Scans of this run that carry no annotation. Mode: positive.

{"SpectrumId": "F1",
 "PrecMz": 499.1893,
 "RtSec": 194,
 "mz": [143.033, 151.038, 169.046, 181.048, 252.123, 311.114, 323.164, 347.225, 425.180, 499.189],
 "i": [1887, 1698, 1698, 2642, 1812, 1962, 1887, 1962, 1962, 10000]}

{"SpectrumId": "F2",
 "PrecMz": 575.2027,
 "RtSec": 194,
 "mz": [107.050, 187.063, 187.085, 305.133, 329.687, 425.089, 546.069, 568.181, 572.816, 575.206],
 "i": [1672, 1570, 1536, 1741, 1843, 3379, 1809, 1604, 1775, 10000]}

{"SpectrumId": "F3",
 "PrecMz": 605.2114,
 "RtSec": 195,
 "mz": [139.058, 196.071, 291.062, 365.127, 518.181, 559.166, 567.053, 601.740, 603.206, 605.216],
 "i": [3611, 4583, 3682, 5693, 3818, 3958, 3750, 3889, 9028, 10000]}

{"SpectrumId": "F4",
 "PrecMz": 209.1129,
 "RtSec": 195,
 "mz": [114.955, 125.107, 140.060, 147.114, 153.102, 154.091, 174.885, 187.063, 207.092, 209.111],
 "i": [2102, 2443, 2159, 1932, 625, 1761, 2727, 2783, 2842, 10000]}

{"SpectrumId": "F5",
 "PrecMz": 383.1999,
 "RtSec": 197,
 "mz": [99.043, 131.095, 137.059, 191.048, 228.115, 230.142, 251.116, 323.129, 364.093, 381.191],
 "i": [7499, 7499, 6877, 6719, 7967, 9689, 9689, 7030, 9531, 10000]}

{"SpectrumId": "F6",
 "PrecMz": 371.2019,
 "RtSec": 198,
 "mz": [151.080, 178.082, 234.057, 261.156, 264.091, 310.904, 317.214, 345.118, 369.180, 369.224],
 "i": [3020, 2820, 2954, 2751, 2886, 3354, 3354, 2954, 4363, 10000]}

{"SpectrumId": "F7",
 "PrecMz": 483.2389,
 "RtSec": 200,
 "mz": [137.063, 155.076, 169.044, 181.050, 225.106, 293.099, 307.107, 343.104, 464.187, 479.256],
 "i": [2988, 3354, 3049, 10000, 3660, 2988, 3354, 8657, 3416, 2927]}

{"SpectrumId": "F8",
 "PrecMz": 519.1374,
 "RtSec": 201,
 "mz": [163.074, 225.104, 283.146, 309.106, 310.079, 318.186, 325.132, 431.099, 444.357, 514.251],
 "i": [8871, 6774, 7581, 10000, 8387, 7581, 8710, 9194, 8226, 9194]}

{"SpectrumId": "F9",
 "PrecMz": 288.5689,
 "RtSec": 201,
 "mz": [143.069, 168.049, 181.048, 211.134, 243.144, 253.139, 255.045, 270.197, 277.055, 279.061],
 "i": [4319, 4561, 10000, 3999, 4800, 4080, 4561, 3921, 4241, 4561]}

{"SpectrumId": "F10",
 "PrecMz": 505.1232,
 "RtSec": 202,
 "mz": [117.069, 177.159, 209.154, 221.118, 265.145, 267.162, 275.038, 376.116, 407.718, 410.121],
 "i": [7998, 7998, 9848, 8155, 8307, 9691, 8155, 10000, 8459, 8768]}

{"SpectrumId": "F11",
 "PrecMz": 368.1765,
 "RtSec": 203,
 "mz": [133.115, 161.022, 179.002, 190.837, 191.135, 236.144, 274.016, 281.155, 284.855, 366.144],
 "i": [2410, 3384, 2666, 2666, 2358, 10000, 2666, 2666, 2563, 5078]}

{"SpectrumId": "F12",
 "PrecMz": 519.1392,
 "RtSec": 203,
 "mz": [181.064, 205.082, 228.910, 241.089, 267.151, 307.150, 406.662, 480.487, 500.810, 511.989],
 "i": [8813, 7457, 7288, 7795, 7626, 9489, 8640, 7119, 10000, 7119]}

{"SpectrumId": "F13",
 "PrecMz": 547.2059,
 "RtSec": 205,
 "mz": [98.980, 115.053, 157.992, 244.061, 347.144, 367.027, 486.680, 515.186, 541.638, 545.199],
 "i": [4166, 4333, 5081, 4749, 4166, 4249, 4333, 4916, 4166, 10000]}

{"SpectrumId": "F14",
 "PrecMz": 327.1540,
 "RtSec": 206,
 "mz": [125.059, 133.066, 137.062, 175.080, 181.046, 222.036, 285.274, 295.103, 325.162, 325.197],
 "i": [2917, 3035, 10000, 3096, 4404, 3333, 3333, 2976, 4106, 4167]}

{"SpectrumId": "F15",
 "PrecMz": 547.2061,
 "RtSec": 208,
 "mz": [181.050, 225.077, 255.081, 305.136, 307.148, 365.047, 507.082, 522.604, 545.202, 547.210],
 "i": [1602, 1765, 1765, 1666, 2354, 1536, 1471, 2255, 2026, 10000]}

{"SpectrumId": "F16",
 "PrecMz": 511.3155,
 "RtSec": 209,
 "mz": [178.069, 181.050, 217.072, 236.858, 267.156, 268.161, 285.107, 299.114, 446.260, 463.245],
 "i": [876, 1218, 958, 795, 10000, 2808, 844, 828, 1006, 779]}

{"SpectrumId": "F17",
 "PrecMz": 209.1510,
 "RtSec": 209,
 "mz": [107.079, 119.089, 121.064, 127.115, 133.108, 154.060, 177.060, 178.122, 207.053, 209.152],
 "i": [5332, 5999, 5866, 6667, 7064, 5465, 7598, 5599, 5866, 10000]}

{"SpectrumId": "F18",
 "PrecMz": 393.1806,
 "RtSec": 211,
 "mz": [99.110, 168.080, 260.160, 261.104, 264.143, 301.092, 337.068, 349.160, 350.888, 351.089],
 "i": [9657, 8102, 8793, 10000, 8276, 8102, 8102, 10000, 8450, 9141]}

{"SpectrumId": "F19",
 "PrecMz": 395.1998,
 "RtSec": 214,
 "mz": [119.051, 153.124, 192.111, 216.070, 254.169, 262.731, 324.110, 375.150, 393.199, 395.202],
 "i": [2222, 2551, 1975, 2551, 1852, 6377, 2428, 1975, 2098, 10000]}

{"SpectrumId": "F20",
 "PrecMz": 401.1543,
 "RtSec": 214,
 "mz": [135.050, 173.105, 204.088, 217.110, 272.156, 330.104, 353.102, 383.273, 389.102, 393.709],
 "i": [2374, 2172, 2474, 2222, 10000, 2172, 2374, 3132, 2676, 2474]}

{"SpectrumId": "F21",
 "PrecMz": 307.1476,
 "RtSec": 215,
 "mz": [104.975, 135.079, 165.094, 184.854, 214.112, 219.164, 273.182, 289.136, 304.938, 307.151],
 "i": [1233, 1398, 1506, 1178, 1233, 1534, 1479, 1151, 1425, 10000]}

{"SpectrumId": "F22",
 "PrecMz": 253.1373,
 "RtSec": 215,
 "mz": [123.081, 179.103, 207.096, 209.063, 215.094, 234.163, 237.109, 237.182, 251.091, 251.165],
 "i": [6472, 6176, 7057, 6028, 7497, 6767, 7207, 6472, 9855, 10000]}

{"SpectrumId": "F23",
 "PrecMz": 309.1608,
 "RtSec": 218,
 "mz": [123.121, 192.995, 197.114, 211.073, 211.129, 221.120, 289.214, 306.055, 307.152, 309.165],
 "i": [1268, 1097, 1195, 1024, 1268, 1219, 1073, 1122, 10000, 3999]}

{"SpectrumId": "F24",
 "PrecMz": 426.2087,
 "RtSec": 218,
 "mz": [109.974, 122.107, 167.073, 205.082, 265.134, 267.121, 372.069, 388.078, 424.139, 426.211],
 "i": [8668, 8668, 7668, 8501, 7668, 8168, 9500, 7835, 9167, 10000]}

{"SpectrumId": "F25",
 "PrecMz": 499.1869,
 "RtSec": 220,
 "mz": [137.023, 169.045, 174.007, 185.082, 215.153, 264.130, 265.075, 295.144, 496.284, 499.191],
 "i": [886, 757, 800, 1315, 786, 829, 1157, 800, 743, 10000]}

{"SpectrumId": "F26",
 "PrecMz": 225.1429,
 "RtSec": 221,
 "mz": [93.073, 135.080, 137.104, 169.122, 175.072, 184.973, 185.076, 189.124, 203.100, 223.127],
 "i": [7303, 7462, 8251, 7933, 9841, 6985, 8410, 9205, 9364, 10000]}

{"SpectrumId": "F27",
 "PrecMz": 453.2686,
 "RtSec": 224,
 "mz": [87.041, 241.141, 279.117, 301.104, 310.129, 344.084, 359.079, 390.238, 451.218, 451.253],
 "i": [7935, 8569, 7778, 8887, 8252, 8887, 6826, 6982, 6826, 10000]}

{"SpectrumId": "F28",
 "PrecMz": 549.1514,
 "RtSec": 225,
 "mz": [195.072, 337.108, 338.109, 339.120, 341.137, 366.192, 381.142, 455.146, 492.236, 549.156],
 "i": [3796, 10000, 3870, 4160, 3870, 5181, 3503, 3870, 3430, 6279]}

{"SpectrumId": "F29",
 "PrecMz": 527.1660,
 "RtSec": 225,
 "mz": [102.057, 106.075, 151.046, 161.064, 181.053, 233.074, 283.188, 314.102, 319.159, 525.264],
 "i": [3311, 3794, 3586, 3655, 10000, 3586, 3447, 3447, 5103, 4827]}

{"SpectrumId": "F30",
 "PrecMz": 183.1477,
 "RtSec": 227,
 "mz": [111.085, 122.039, 139.117, 141.962, 145.035, 153.127, 156.140, 156.161, 157.140, 173.921],
 "i": [1921, 783, 1103, 1282, 1886, 1246, 10000, 1708, 1602, 2029]}

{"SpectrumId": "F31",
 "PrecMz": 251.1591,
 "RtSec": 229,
 "mz": [99.043, 121.106, 160.991, 162.137, 162.198, 187.074, 209.774, 225.104, 249.142, 251.163],
 "i": [3643, 3445, 3245, 3511, 3906, 2981, 2981, 3445, 5034, 10000]}

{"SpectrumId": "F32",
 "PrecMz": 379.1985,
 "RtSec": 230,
 "mz": [136.091, 163.117, 197.075, 206.141, 239.114, 267.108, 331.113, 360.233, 364.207, 377.186],
 "i": [7034, 7034, 8124, 7034, 7814, 10000, 7189, 7814, 7344, 10000]}

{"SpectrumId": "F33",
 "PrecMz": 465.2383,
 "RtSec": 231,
 "mz": [121.030, 159.053, 201.117, 214.931, 221.061, 258.094, 333.167, 351.218, 379.229, 407.203],
 "i": [9003, 7833, 8168, 7502, 8332, 10000, 7334, 8332, 8001, 8168]}

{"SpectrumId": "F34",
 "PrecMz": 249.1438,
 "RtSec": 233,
 "mz": [135.050, 157.041, 175.069, 204.012, 204.097, 215.109, 232.090, 232.124, 247.108, 249.147],
 "i": [1604, 1572, 1887, 1195, 1353, 944, 1195, 1132, 1195, 10000]}

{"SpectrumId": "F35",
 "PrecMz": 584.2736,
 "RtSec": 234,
 "mz": [184.076, 285.110, 323.152, 407.143, 442.149, 503.217, 511.173, 533.608, 550.138, 581.366],
 "i": [10000, 4395, 4016, 3865, 4319, 3865, 4622, 4319, 4092, 4243]}

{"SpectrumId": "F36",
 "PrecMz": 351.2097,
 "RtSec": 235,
 "mz": [99.045, 113.061, 134.025, 149.144, 167.109, 235.093, 269.798, 275.147, 349.200, 351.214],
 "i": [1116, 1177, 892, 933, 974, 974, 1035, 1156, 1298, 10000]}

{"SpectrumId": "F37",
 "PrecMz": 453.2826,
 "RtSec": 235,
 "mz": [163.079, 191.142, 225.146, 233.105, 269.083, 340.134, 437.916, 447.661, 451.260, 453.281],
 "i": [1555, 1586, 1342, 1311, 1311, 1433, 1342, 1372, 5303, 10000]}

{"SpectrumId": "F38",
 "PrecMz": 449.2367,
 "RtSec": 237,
 "mz": [175.009, 201.119, 221.120, 239.140, 269.034, 311.192, 313.164, 331.218, 337.171, 447.200],
 "i": [9167, 8333, 7998, 7668, 7830, 7500, 9497, 8501, 8501, 10000]}

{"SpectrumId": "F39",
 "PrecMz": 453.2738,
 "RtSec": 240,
 "mz": [259.086, 265.144, 325.147, 344.125, 376.969, 401.265, 403.117, 439.821, 451.268, 453.280],
 "i": [1982, 1982, 2070, 2246, 2202, 2512, 1982, 1982, 6431, 10000]}

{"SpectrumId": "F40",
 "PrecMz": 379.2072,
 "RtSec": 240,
 "mz": [125.099, 132.988, 149.056, 155.104, 203.157, 277.214, 299.830, 348.101, 365.206, 379.204],
 "i": [3293, 2942, 3530, 2883, 2942, 2883, 3059, 3118, 3293, 10000]}

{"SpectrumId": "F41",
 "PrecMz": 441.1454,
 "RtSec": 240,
 "mz": [110.068, 204.094, 241.094, 311.086, 378.725, 382.184, 392.225, 439.149, 439.271, 441.149],
 "i": [2637, 2637, 2637, 2747, 3625, 2803, 2913, 3132, 3406, 10000]}

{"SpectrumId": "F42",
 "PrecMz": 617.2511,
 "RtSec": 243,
 "mz": [95.067, 200.116, 267.167, 304.081, 530.730, 606.604, 615.220, 615.529, 615.583, 617.256],
 "i": [2117, 2283, 2200, 2117, 2117, 2200, 2158, 2117, 2615, 10000]}

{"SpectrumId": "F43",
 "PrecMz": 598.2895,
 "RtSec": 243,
 "mz": [184.075, 211.097, 278.126, 284.169, 410.996, 416.147, 430.757, 514.261, 540.328, 595.357],
 "i": [10000, 3516, 3516, 3793, 3585, 3861, 4827, 4345, 3585, 3655]}

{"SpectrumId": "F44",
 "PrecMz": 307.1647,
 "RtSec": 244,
 "mz": [136.847, 176.117, 185.047, 187.115, 193.089, 263.155, 277.135, 287.299, 291.199, 298.247],
 "i": [8845, 7882, 8654, 8845, 8462, 8654, 9037, 9228, 8654, 10000]}

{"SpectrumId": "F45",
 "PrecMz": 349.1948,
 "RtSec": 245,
 "mz": [155.069, 177.064, 178.127, 217.090, 225.134, 265.014, 340.190, 347.149, 347.194, 349.199],
 "i": [2500, 2170, 2075, 2406, 3113, 2217, 2500, 2783, 2170, 10000]}

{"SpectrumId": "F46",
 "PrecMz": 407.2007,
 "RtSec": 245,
 "mz": [125.059, 245.051, 252.146, 384.141, 389.276, 390.207, 391.250, 391.305, 405.176, 407.205],
 "i": [2500, 2798, 2856, 3928, 2917, 2739, 2917, 2739, 4226, 10000]}

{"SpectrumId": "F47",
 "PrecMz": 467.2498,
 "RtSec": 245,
 "mz": [117.943, 225.110, 251.119, 263.113, 307.152, 335.175, 375.962, 464.532, 465.245, 467.256],
 "i": [2245, 2327, 2367, 2654, 2163, 2205, 2327, 2693, 10000, 6899]}

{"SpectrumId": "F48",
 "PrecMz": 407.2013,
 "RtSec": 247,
 "mz": [135.081, 223.203, 237.121, 251.128, 266.104, 273.835, 335.150, 405.188, 405.251, 407.203],
 "i": [2148, 2109, 2031, 3594, 2031, 1875, 2031, 5391, 2188, 10000]}

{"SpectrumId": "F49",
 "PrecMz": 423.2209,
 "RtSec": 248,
 "mz": [209.161, 212.145, 213.085, 236.141, 249.115, 313.224, 369.211, 372.169, 420.740, 421.229],
 "i": [6001, 4500, 6499, 6201, 4099, 4399, 5000, 4099, 4700, 10000]}

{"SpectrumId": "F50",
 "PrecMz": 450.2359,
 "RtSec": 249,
 "mz": [237.143, 245.141, 293.178, 333.170, 341.221, 358.181, 379.223, 395.132, 435.271, 444.135],
 "i": [6716, 6573, 8569, 8427, 6573, 7571, 6716, 8854, 10000, 7286]}

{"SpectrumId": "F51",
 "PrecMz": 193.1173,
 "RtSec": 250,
 "mz": [133.089, 135.054, 135.118, 136.093, 149.969, 155.968, 177.058, 177.129, 191.111, 193.120],
 "i": [2356, 2126, 1666, 1437, 1724, 2356, 2529, 2759, 2241, 10000]}

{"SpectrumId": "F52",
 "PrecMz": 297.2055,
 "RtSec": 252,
 "mz": [105.075, 109.995, 122.078, 123.114, 155.109, 230.112, 255.109, 257.269, 258.122, 279.186],
 "i": [5522, 4475, 4856, 4094, 3999, 3904, 10000, 3999, 3999, 5142]}

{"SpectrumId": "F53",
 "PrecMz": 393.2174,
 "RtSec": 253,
 "mz": [167.109, 181.056, 230.088, 279.156, 289.113, 292.095, 294.922, 370.206, 373.922, 391.213],
 "i": [2528, 2474, 2474, 2316, 2737, 2842, 2369, 2999, 2790, 10000]}

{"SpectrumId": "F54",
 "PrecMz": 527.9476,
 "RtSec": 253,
 "mz": [200.085, 299.083, 345.873, 386.222, 483.935, 520.640, 523.191, 525.304, 526.308, 527.945],
 "i": [5044, 4783, 5132, 5913, 4695, 5132, 4695, 5566, 6958, 10000]}

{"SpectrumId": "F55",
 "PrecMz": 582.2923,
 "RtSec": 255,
 "mz": [129.167, 144.057, 184.072, 318.182, 340.104, 464.531, 507.665, 548.212, 557.304, 563.311],
 "i": [5603, 5603, 10000, 5492, 5603, 6370, 6151, 5603, 5823, 6921]}

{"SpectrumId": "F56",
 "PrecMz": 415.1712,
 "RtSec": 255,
 "mz": [151.041, 191.071, 219.102, 243.129, 316.126, 337.098, 357.086, 397.202, 407.697, 413.197],
 "i": [10000, 7568, 7706, 6351, 7027, 7297, 7706, 6486, 7436, 7436]}

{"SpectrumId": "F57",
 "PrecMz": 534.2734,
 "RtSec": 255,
 "mz": [127.074, 199.075, 199.123, 233.120, 235.796, 262.038, 271.107, 289.166, 337.112, 520.276],
 "i": [8833, 7666, 8500, 10000, 8669, 8004, 8833, 7666, 8004, 7666]}

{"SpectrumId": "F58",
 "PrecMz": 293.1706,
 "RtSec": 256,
 "mz": [101.060, 109.076, 205.102, 209.118, 215.138, 216.275, 246.202, 252.158, 257.065, 293.173],
 "i": [1469, 1573, 1853, 2693, 1504, 1573, 1538, 1678, 1853, 10000]}

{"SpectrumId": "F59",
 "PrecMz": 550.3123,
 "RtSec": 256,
 "mz": [145.071, 151.084, 163.041, 201.882, 283.181, 319.113, 365.153, 437.070, 531.302, 548.271],
 "i": [8569, 8569, 8931, 9644, 8931, 9106, 8569, 8931, 10000, 8750]}

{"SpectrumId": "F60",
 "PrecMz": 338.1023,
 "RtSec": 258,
 "mz": [143.086, 175.106, 183.113, 183.849, 235.075, 253.186, 272.173, 289.096, 317.682, 335.160],
 "i": [9412, 9020, 8824, 9216, 8824, 10000, 9804, 9216, 8627, 9804]}

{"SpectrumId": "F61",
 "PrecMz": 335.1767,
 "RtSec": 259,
 "mz": [123.050, 151.097, 153.102, 230.070, 244.085, 249.152, 266.126, 288.102, 291.116, 328.907],
 "i": [8362, 7702, 8030, 10000, 8199, 8199, 7047, 9509, 8854, 9017]}

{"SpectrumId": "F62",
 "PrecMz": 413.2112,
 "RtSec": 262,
 "mz": [176.082, 208.134, 217.052, 252.060, 313.179, 353.047, 359.221, 373.195, 395.722, 413.215],
 "i": [2354, 2844, 2402, 2893, 2646, 2451, 2646, 2354, 3040, 10000]}

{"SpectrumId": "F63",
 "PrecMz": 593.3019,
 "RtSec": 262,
 "mz": [149.059, 180.042, 224.999, 248.048, 274.203, 323.183, 365.139, 385.126, 417.161, 591.357],
 "i": [2991, 2886, 2886, 3145, 2886, 3042, 10000, 3298, 5410, 2834]}

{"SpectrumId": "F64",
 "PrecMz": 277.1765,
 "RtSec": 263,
 "mz": [107.075, 121.102, 132.095, 168.995, 209.046, 217.131, 235.096, 241.125, 261.150, 277.176],
 "i": [2346, 1843, 2961, 2290, 1732, 1229, 2067, 3074, 2012, 10000]}

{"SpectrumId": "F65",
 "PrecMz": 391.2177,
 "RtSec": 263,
 "mz": [130.069, 185.119, 227.130, 349.090, 349.722, 373.213, 373.242, 375.217, 389.195, 391.213],
 "i": [6304, 6162, 6162, 8628, 6304, 8770, 6714, 6162, 9180, 10000]}

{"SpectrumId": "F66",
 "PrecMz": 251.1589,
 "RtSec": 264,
 "mz": [133.071, 135.083, 140.135, 172.977, 210.115, 215.170, 228.247, 231.149, 236.202, 251.162],
 "i": [1111, 1133, 1000, 1245, 956, 978, 956, 1133, 933, 10000]}

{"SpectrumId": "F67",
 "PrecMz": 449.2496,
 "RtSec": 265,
 "mz": [112.936, 261.182, 291.154, 331.106, 336.017, 350.862, 415.093, 442.203, 447.235, 449.245],
 "i": [5435, 7607, 6089, 5435, 5435, 6304, 5542, 6089, 10000, 8154]}

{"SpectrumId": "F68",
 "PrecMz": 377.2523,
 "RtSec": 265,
 "mz": [135.081, 161.064, 217.141, 285.231, 312.126, 326.091, 342.115, 359.246, 360.255, 371.099],
 "i": [4868, 4956, 3806, 4248, 6724, 4160, 4160, 10000, 6816, 4514]}

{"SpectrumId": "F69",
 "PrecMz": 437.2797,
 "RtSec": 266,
 "mz": [109.064, 193.003, 228.819, 252.171, 267.245, 294.082, 391.099, 435.201, 435.253, 437.285],
 "i": [2915, 2686, 2915, 2686, 2856, 2686, 3142, 5771, 6001, 10000]}

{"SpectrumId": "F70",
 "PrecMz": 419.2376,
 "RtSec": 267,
 "mz": [94.016, 185.133, 205.090, 229.147, 231.119, 263.096, 265.137, 399.250, 414.922, 419.242],
 "i": [3406, 2920, 2542, 3677, 2595, 4270, 2542, 2703, 3027, 10000]}

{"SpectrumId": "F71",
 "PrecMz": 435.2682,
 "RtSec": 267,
 "mz": [97.060, 193.042, 320.205, 340.273, 361.261, 383.317, 405.166, 414.172, 433.256, 435.270],
 "i": [1698, 1401, 1482, 1617, 1779, 1591, 1510, 1564, 1752, 10000]}

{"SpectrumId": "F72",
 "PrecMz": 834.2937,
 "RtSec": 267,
 "mz": [126.051, 207.065, 385.133, 395.124, 437.149, 475.126, 749.284, 831.276, 832.266, 834.298],
 "i": [3891, 5141, 4167, 3750, 3891, 3958, 3821, 7712, 4583, 10000]}

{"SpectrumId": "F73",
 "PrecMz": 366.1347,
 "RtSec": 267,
 "mz": [90.001, 168.070, 275.014, 286.149, 333.204, 349.216, 349.257, 351.179, 364.216, 366.138],
 "i": [2345, 2124, 2124, 1942, 1904, 1648, 1978, 1648, 1942, 10000]}

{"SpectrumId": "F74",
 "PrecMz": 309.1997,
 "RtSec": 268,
 "mz": [147.080, 183.102, 247.155, 266.039, 266.191, 289.177, 307.158, 307.187, 307.195, 309.203],
 "i": [3713, 3428, 3999, 4094, 3428, 4570, 4666, 3999, 4761, 10000]}

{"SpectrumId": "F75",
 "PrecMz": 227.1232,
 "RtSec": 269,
 "mz": [78.016, 105.020, 151.151, 152.077, 193.103, 209.158, 225.119, 225.150, 227.127],
 "i": [1532, 1702, 1660, 1787, 2256, 936, 1277, 1873, 10000]}

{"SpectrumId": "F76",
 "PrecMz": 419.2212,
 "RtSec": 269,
 "mz": [166.068, 181.049, 231.119, 245.139, 286.129, 295.134, 383.204, 397.113, 401.218, 417.147],
 "i": [3845, 3987, 7974, 8530, 4966, 3706, 5176, 4126, 10000, 8320]}

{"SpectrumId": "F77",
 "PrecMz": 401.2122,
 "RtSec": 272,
 "mz": [111.087, 168.096, 238.198, 265.183, 282.094, 367.214, 383.209, 399.115, 399.208, 399.322],
 "i": [6195, 6337, 6616, 6616, 7884, 7181, 10000, 5913, 6616, 6757]}

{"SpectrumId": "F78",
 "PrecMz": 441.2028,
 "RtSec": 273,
 "mz": [107.048, 195.141, 210.100, 261.125, 316.108, 400.113, 423.242, 424.168, 439.237, 441.209],
 "i": [2246, 2026, 1982, 2864, 2158, 2644, 2070, 2423, 2246, 10000]}

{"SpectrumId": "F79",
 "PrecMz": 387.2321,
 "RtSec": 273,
 "mz": [147.051, 171.095, 179.071, 201.097, 227.148, 238.056, 268.150, 304.108, 368.133, 371.175],
 "i": [7873, 7709, 7873, 8200, 8527, 8036, 9345, 10000, 8527, 9182]}

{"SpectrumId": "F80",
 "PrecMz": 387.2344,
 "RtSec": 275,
 "mz": [95.090, 143.055, 162.076, 189.109, 246.139, 278.770, 290.278, 369.218, 385.252, 387.237],
 "i": [4758, 4563, 5244, 4465, 4175, 4077, 4661, 4465, 4272, 10000]}

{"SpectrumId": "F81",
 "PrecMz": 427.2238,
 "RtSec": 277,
 "mz": [107.087, 209.117, 233.232, 244.910, 261.112, 389.235, 391.122, 425.219, 425.247, 425.286],
 "i": [3204, 3091, 3260, 3091, 3260, 3317, 3373, 10000, 5226, 5508]}

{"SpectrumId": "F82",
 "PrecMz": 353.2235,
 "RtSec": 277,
 "mz": [97.064, 104.065, 121.064, 235.172, 315.199, 319.202, 325.150, 351.218, 351.255, 353.227],
 "i": [1644, 1477, 1913, 1477, 1812, 1677, 1544, 2249, 1946, 10000]}

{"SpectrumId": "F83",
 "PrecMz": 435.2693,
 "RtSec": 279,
 "mz": [122.096, 181.088, 192.078, 210.080, 297.138, 402.964, 417.270, 433.204, 433.248, 435.274],
 "i": [1790, 2205, 1790, 1790, 1949, 1981, 2205, 2396, 2108, 10000]}

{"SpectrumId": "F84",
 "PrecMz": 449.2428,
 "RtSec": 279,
 "mz": [192.114, 220.100, 240.140, 302.064, 302.168, 309.186, 362.689, 431.242, 447.232, 449.248],
 "i": [2915, 3376, 3047, 2915, 4436, 2981, 3511, 6289, 4304, 10000]}

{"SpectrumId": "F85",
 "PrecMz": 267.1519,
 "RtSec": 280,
 "mz": [109.028, 123.043, 135.043, 149.134, 151.114, 156.109, 174.215, 202.046, 247.135, 267.155],
 "i": [2512, 2139, 2300, 2246, 1871, 2566, 1871, 1979, 2354, 10000]}

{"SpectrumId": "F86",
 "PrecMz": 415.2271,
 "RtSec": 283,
 "mz": [97.104, 102.982, 144.054, 149.056, 223.155, 317.111, 365.171, 367.213, 397.116, 398.217],
 "i": [8396, 8220, 9824, 9114, 9114, 10000, 8931, 8396, 9290, 9114]}

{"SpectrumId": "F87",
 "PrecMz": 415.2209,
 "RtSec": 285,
 "mz": [107.085, 139.076, 171.102, 189.094, 263.092, 347.663, 358.116, 377.285, 395.260, 399.246],
 "i": [7031, 7969, 8592, 7654, 7811, 7031, 6874, 8283, 10000, 7189]}

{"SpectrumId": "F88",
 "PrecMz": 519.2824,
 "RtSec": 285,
 "mz": [133.110, 219.138, 247.148, 303.151, 307.170, 335.180, 415.165, 505.320, 517.278, 517.311],
 "i": [7533, 6234, 6234, 6495, 6495, 10000, 6364, 6756, 8310, 8440]}

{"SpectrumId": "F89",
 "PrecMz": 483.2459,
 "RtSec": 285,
 "mz": [185.087, 217.078, 232.734, 255.093, 281.138, 366.184, 430.198, 432.285, 481.168, 481.231],
 "i": [3062, 3130, 3198, 3743, 3401, 3062, 3198, 3469, 4219, 10000]}

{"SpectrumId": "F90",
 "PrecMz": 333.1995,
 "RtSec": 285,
 "mz": [132.837, 149.020, 158.052, 227.223, 236.061, 273.116, 294.112, 317.216, 331.102, 331.217],
 "i": [8000, 8000, 7000, 9716, 7284, 6568, 7284, 9000, 10000, 6858]}

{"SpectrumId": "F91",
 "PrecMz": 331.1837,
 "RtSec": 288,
 "mz": [143.930, 151.112, 157.150, 177.089, 205.090, 295.195, 298.254, 305.175, 329.175, 331.183],
 "i": [4639, 4331, 5361, 10000, 6187, 4124, 4846, 4536, 4331, 4536]}

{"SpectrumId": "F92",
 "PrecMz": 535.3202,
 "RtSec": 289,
 "mz": [147.078, 177.049, 211.146, 261.114, 307.195, 357.146, 498.305, 519.401, 533.299, 535.324],
 "i": [2551, 2605, 2864, 3801, 2761, 2605, 2708, 2605, 8960, 10000]}

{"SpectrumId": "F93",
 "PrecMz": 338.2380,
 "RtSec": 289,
 "mz": [200.110, 203.253, 207.099, 212.029, 272.134, 292.902, 297.227, 320.209, 336.188, 338.239],
 "i": [10000, 9398, 8600, 8202, 9601, 8600, 7999, 8397, 8803, 8397]}

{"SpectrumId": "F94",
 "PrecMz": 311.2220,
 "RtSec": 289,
 "mz": [97.110, 99.045, 113.099, 123.079, 214.094, 288.034, 291.208, 293.209, 309.127, 311.219],
 "i": [3240, 3450, 3381, 3450, 3098, 3027, 3381, 4014, 3098, 10000]}

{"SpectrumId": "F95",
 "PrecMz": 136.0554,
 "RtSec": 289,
 "mz": [121.038, 122.929],
 "i": [3395, 10000]}

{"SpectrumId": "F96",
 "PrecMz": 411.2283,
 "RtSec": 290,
 "mz": [211.137, 235.173, 293.219, 344.165, 349.194, 359.248, 381.679, 392.695, 395.263, 409.201],
 "i": [7344, 6410, 7034, 6562, 6410, 6410, 6095, 10000, 7344, 6562]}

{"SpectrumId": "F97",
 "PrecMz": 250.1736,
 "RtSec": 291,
 "mz": [99.989, 121.106, 140.914, 149.088, 155.069, 186.069, 193.967, 217.158, 234.128, 240.122],
 "i": [10000, 8657, 8461, 8079, 8657, 9809, 10000, 9809, 8848, 9230]}

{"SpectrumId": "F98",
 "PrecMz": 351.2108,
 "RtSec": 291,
 "mz": [198.145, 249.231, 251.117, 254.141, 263.161, 270.820, 273.187, 301.218, 309.215, 349.204],
 "i": [7857, 8398, 10000, 6610, 8216, 7502, 7502, 6610, 9826, 8571]}

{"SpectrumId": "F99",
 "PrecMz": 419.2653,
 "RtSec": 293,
 "mz": [227.130, 317.828, 343.191, 345.145, 345.666, 352.150, 373.204, 399.239, 417.232, 417.269],
 "i": [7367, 8244, 8941, 7189, 9119, 8244, 8415, 10000, 8244, 9119]}

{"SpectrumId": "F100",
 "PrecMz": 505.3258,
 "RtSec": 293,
 "mz": [281.148, 359.950, 367.210, 441.179, 446.269, 447.316, 502.183, 503.289, 503.319, 505.327],
 "i": [2700, 5151, 2883, 2761, 2761, 4233, 2883, 10000, 5093, 8159]}

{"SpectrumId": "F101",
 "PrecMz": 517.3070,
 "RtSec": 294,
 "mz": [154.055, 178.079, 247.174, 249.124, 267.095, 277.183, 384.199, 385.191, 423.243, 515.297],
 "i": [10000, 8864, 9245, 8299, 8489, 8679, 8679, 8489, 8114, 8114]}

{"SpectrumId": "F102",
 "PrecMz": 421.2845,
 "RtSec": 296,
 "mz": [86.067, 163.066, 185.022, 267.075, 357.138, 384.210, 391.678, 419.245, 419.277, 421.286],
 "i": [1807, 1891, 2059, 1975, 2101, 2269, 2732, 4285, 2269, 10000]}

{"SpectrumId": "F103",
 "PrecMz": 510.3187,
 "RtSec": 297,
 "mz": [124.841, 223.143, 249.046, 296.144, 323.221, 389.134, 440.193, 465.137, 508.298, 510.315],
 "i": [8155, 8312, 8155, 8312, 8002, 8465, 7693, 8002, 10000, 9847]}

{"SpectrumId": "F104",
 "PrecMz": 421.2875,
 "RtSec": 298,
 "mz": [169.096, 193.125, 248.161, 291.056, 307.199, 368.672, 419.198, 419.245, 419.279, 421.293],
 "i": [2413, 2710, 1970, 2069, 2020, 2020, 2020, 5713, 3301, 10000]}

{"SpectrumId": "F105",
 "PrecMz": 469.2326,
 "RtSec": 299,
 "mz": [119.084, 122.039, 151.046, 166.094, 258.142, 295.227, 298.172, 453.208, 463.695, 467.219],
 "i": [5501, 5501, 6375, 5747, 5747, 7500, 5624, 7500, 6626, 10000]}

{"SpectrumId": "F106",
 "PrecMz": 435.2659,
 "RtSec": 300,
 "mz": [145.103, 233.123, 251.116, 265.163, 319.199, 369.150, 433.212, 433.252, 433.479, 435.269],
 "i": [1512, 1615, 1512, 2096, 1615, 1478, 1753, 2096, 1581, 10000]}

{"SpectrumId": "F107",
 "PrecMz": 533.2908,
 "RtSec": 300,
 "mz": [145.107, 191.131, 223.105, 309.001, 402.338, 408.244, 419.243, 475.269, 499.354, 518.344],
 "i": [7612, 7461, 7163, 7612, 8062, 7017, 10000, 7461, 7017, 7461]}

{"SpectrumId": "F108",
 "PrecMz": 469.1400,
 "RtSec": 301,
 "mz": [110.066, 112.871, 143.110, 159.073, 186.134, 227.136, 233.081, 437.195, 452.073, 466.239],
 "i": [9231, 10000, 7883, 8271, 8462, 8653, 8844, 8074, 9613, 10000]}

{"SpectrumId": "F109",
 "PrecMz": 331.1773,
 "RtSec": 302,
 "mz": [107.086, 109.103, 217.078, 270.109, 286.698, 293.055, 311.206, 316.059, 320.701, 329.176],
 "i": [7825, 6233, 7247, 6374, 6087, 6665, 6665, 5796, 10000, 7102]}

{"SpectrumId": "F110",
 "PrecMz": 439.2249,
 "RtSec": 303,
 "mz": [173.121, 252.117, 277.095, 321.178, 323.193, 419.137, 425.280, 436.276, 437.206, 437.261],
 "i": [3961, 3772, 3961, 5000, 4716, 4054, 3772, 4245, 4339, 10000]}

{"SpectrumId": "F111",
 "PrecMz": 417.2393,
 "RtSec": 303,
 "mz": [109.061, 161.016, 209.080, 227.129, 277.297, 367.721, 375.209, 390.096, 401.157, 415.226],
 "i": [6885, 7012, 5845, 10000, 5713, 5845, 6362, 5972, 6104, 5845]}

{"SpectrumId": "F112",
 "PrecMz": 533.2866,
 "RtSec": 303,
 "mz": [177.092, 189.122, 198.102, 207.105, 335.184, 417.220, 421.254, 460.269, 471.221, 515.321],
 "i": [8920, 7538, 7538, 7692, 7999, 10000, 7692, 7999, 7078, 7538]}

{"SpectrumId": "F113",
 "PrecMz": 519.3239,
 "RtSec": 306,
 "mz": [107.088, 135.088, 150.880, 219.156, 307.150, 320.103, 343.177, 355.152, 361.163, 517.319],
 "i": [6625, 5976, 5454, 5845, 6103, 5976, 7402, 5454, 7533, 10000]}

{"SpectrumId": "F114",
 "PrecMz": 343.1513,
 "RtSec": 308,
 "mz": [105.034, 154.045, 163.038, 163.077, 167.100, 195.180, 197.114, 235.136, 263.173, 301.179],
 "i": [4614, 3384, 3845, 10000, 3384, 3538, 3770, 2847, 3000, 3462]}

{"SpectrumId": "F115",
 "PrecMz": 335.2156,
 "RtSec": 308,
 "mz": [80.108, 192.089, 237.115, 277.178, 290.228, 316.276, 317.200, 333.179, 333.213, 335.220],
 "i": [1421, 1250, 1790, 1392, 1335, 1847, 1591, 1620, 2358, 10000]}

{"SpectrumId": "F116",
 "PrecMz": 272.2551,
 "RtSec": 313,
 "mz": [105.073, 109.066, 127.115, 157.066, 165.085, 176.987, 214.899, 250.061, 253.193, 272.257],
 "i": [950, 1219, 1219, 1116, 909, 682, 1013, 579, 889, 10000]}

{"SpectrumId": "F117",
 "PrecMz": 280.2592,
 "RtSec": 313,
 "mz": [107.071, 178.050, 212.989, 219.210, 221.108, 222.059, 222.119, 251.148, 278.183, 278.754],
 "i": [5576, 4916, 10000, 5084, 6063, 5901, 5409, 7214, 2788, 4427]}

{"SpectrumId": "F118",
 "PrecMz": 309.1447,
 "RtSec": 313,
 "mz": [119.054, 122.039, 128.064, 162.068, 175.083, 187.069, 230.095, 235.082, 267.100, 309.143],
 "i": [4341, 4187, 4341, 10000, 4419, 4031, 3953, 4573, 4419, 9766]}

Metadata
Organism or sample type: Homo sapiens
Instrument: maXis
Study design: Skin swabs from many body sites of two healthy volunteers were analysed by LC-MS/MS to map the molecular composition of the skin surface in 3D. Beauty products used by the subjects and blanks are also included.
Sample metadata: material: skin swab; extract: ethanol-water (1:1); clinical group: healthy; method: electrospray ionization (positive), C18 reverse phase, maXis Impact
Data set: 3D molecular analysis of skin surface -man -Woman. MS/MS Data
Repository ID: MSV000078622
